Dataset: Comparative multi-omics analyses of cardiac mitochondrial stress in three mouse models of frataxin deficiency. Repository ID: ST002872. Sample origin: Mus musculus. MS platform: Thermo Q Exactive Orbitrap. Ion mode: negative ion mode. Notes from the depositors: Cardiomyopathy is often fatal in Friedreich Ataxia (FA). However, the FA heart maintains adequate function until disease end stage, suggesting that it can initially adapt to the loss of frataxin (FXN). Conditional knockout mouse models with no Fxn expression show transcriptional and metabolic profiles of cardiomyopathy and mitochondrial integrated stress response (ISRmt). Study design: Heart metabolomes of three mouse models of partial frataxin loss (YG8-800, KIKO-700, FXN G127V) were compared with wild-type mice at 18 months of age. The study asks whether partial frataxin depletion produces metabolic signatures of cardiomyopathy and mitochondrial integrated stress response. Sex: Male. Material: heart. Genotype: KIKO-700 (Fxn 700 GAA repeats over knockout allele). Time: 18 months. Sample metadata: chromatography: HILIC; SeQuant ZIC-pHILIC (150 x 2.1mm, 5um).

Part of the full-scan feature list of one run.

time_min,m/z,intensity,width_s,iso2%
3.01,177.032,2.2e4,37,-
3.01,127.076,2.2e4,74,-
3.01,207.012,2.1e4,7,-
3.01,305.173,1.4e4,5,-
3.03,211.134,2.2e4,11,-
3.03,149.977,1.6e4,13,-
3.05,232.065,5.9e4,12,-
3.05,431.047,1.5e4,16,-
3.08,112.980,2.7e4,22,-
3.10,222.937,2.0e4,186,-
3.12,163.999,1.5e4,111,-
3.12,166.062,1.5e4,51,-
3.12,119.039,1.2e4,9,-
3.14,112.981,6.8e4,7,-
3.14,112.954,2.6e4,21,-
3.14,112.992,1.8e4,16,-
3.14,119.025,1.3e4,17,-
3.16,194.988,8.7e4,22,-
3.16,170.944,4.8e4,17,-
3.16,101.981,3.6e4,29,-
3.16,152.978,1.5e4,7,-
3.16,198.077,1.4e4,29,-
3.16,107.956,1.3e4,36,-
3.19,226.978,6.3e4,17,-
3.19,356.103,4.2e4,29,-
3.19,103.976,2.2e4,12,-
3.19,97.041,2.0e4,196,-
3.19,110.044,1.3e4,15,-
3.21,257.969,3.4e4,14,-
3.21,248.960,3.2e4,13,-
3.21,254.013,2.2e4,15,-
3.21,296.082,1.6e4,17,-
3.23,112.982,6.7e4,18,-
3.23,113.017,2.9e4,21,-
3.23,166.993,1.4e4,25,-
3.25,198.892,1.4e4,16,-
3.27,145.999,1.3e4,25,-
3.30,156.965,2.0e4,159,-
3.32,274.962,1.5e4,24,-
3.34,174.077,1.9e4,22,-
3.34,119.025,1.4e4,16,-
3.36,336.037,7.9e4,38,-
3.38,210.054,1.9e4,22,-
3.38,145.014,1.5e4,119,-
3.38,291.027,1.4e4,49,-
3.41,164.891,1.9e4,18,-
3.41,303.037,1.6e4,153,-
3.41,151.008,1.4e4,9,-
3.41,137.010,1.3e4,58,-
3.43,149.988,8.9e4,71,-
3.43,109.001,4.4e4,32,-
3.43,128.030,2.5e4,79,-
3.43,119.976,2.0e4,45,-
3.43,116.043,1.3e4,12,-
3.43,123.003,1.3e4,16,-
3.45,94.925,4.0e4,163,-
3.45,150.002,3.2e4,26,-
3.45,170.011,1.4e4,38,-
3.47,209.990,1.5e4,24,-
3.49,120.901,3.6e4,20,-
3.49,128.040,2.3e4,47,-
3.49,112.023,2.3e4,94,-
3.49,132.900,1.4e4,68,-
3.51,116.907,1.1e5,20,-
3.51,160.897,4.9e4,22,-
3.51,162.894,4.8e4,20,-
3.51,159.041,1.5e4,104,-
3.51,154.035,1.3e4,52,-
3.54,118.904,1.1e5,22,-
3.54,177.048,1.7e4,57,-
3.54,205.072,1.3e4,37,-
3.56,108.974,1.9e4,152,-
3.58,150.044,1.6e4,11,-
3.58,125.047,1.3e4,72,-
3.60,304.078,3.5e4,25,-
3.60,177.905,1.6e4,82,-
3.60,125.900,1.5e4,56,-
3.60,193.050,1.5e4,65,-
3.62,241.083,9.7e4,28,-
3.62,109.001,4.3e4,37,-
3.62,128.031,2.1e4,5,-
3.62,427.053,1.5e4,33,-
3.65,138.031,4.7e4,96,-
3.65,208.065,3.5e4,24,-
3.65,177.032,2.6e4,11,-
3.65,174.023,1.8e4,23,-
3.65,152.884,1.5e4,49,-
3.65,205.025,1.4e4,126,-
3.65,154.022,1.3e4,18,-
3.67,176.093,1.9e4,28,-
3.67,217.035,1.5e4,64,-
3.67,157.014,1.4e4,12,-
3.69,301.104,6.5e4,29,-
3.69,138.028,2.1e4,30,-
3.69,136.051,1.5e4,81,-
3.71,277.059,8.2e4,26,-
3.73,279.057,2.8e4,29,-
3.76,110.001,3.8e4,44,-
3.76,98.949,3.7e4,13,-
3.76,100.946,1.9e4,8,-
